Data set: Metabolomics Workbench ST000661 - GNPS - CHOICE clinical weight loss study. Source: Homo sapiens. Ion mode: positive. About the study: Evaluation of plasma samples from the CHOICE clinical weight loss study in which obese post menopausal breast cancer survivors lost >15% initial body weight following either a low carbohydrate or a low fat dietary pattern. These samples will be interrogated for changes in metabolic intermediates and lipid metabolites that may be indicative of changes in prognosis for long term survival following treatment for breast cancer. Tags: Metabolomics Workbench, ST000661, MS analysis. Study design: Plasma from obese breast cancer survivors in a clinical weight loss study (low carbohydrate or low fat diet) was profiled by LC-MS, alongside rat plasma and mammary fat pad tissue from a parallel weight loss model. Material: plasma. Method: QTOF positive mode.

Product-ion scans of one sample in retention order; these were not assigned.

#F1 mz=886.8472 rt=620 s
strong (>30%): 587.502 589.517 599.502 601.518 869.757
medium (5-30%): 591.533 603.532 613.518 868.844

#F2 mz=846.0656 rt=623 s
strong (>30%): 265.273 588.617 589.589
medium (5-30%): 236.242 237.238 250.260 264.269 265.239 266.275 533.530 587.599 588.592 589.621 725.603

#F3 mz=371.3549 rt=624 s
strong (>30%): 116.968 195.035 329.009
medium (5-30%): 184.857 267.001 268.950 295.002 310.994 355.069 371.357
weak (<5%): 353.032 353.049

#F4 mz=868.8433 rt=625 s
strong (>30%): 868.844
medium (5-30%): 262.254 264.269 586.592 612.606
weak (<5%): 236.237 250.257 392.388 518.493 584.586 614.623

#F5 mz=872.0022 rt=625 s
strong (>30%): 262.256 264.266 265.270 266.276 588.600 614.616 615.606 868.739
medium (5-30%): 263.261 393.389 573.482 587.585 588.629 589.596 598.481 601.514 613.609 615.637

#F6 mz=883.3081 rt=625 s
strong (>30%): 278.282 577.504 599.512 601.512 602.508 626.617 785.668 865.762 872.846
medium (5-30%): 264.268 339.285 545.497 575.498 599.497 601.533 603.516 880.963

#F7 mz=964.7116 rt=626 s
strong (>30%): 879.740 929.746 964.718
medium (5-30%): 617.548 882.737 906.755 947.793
weak (<5%): 643.557 946.885

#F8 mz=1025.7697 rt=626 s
strong (>30%): 195.037 601.527 879.743
medium (5-30%): 108.924 116.968 168.983 603.534 867.754 900.790 907.746 962.635 965.756 1008.705
weak (<5%): 680.562

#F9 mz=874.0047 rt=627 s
strong (>30%): 575.503 576.506 577.516 600.506 601.518
medium (5-30%): 263.237 313.276 552.511 573.488 574.490 578.527 590.509 591.591 599.502 602.526 603.530 856.746 857.762

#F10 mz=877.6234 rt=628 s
strong (>30%): 576.505 577.509 578.515 579.524 580.527 602.518 603.523 604.528
medium (5-30%): 575.499 601.516 605.540 606.543 860.761

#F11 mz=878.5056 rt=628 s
strong (>30%): 577.506 578.512 579.515 580.530 602.520 603.525 604.534 605.542
medium (5-30%): 575.493 576.519 577.527 579.538 580.513 581.528 601.538 604.510 720.589 860.765

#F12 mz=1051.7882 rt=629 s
strong (>30%): 195.036 577.515 599.499 601.515 603.529 1051.779
medium (5-30%): 263.235 265.252 337.273 339.288 341.302 575.505 605.548 627.531 883.769
weak (<5%): 245.227 551.491 893.750
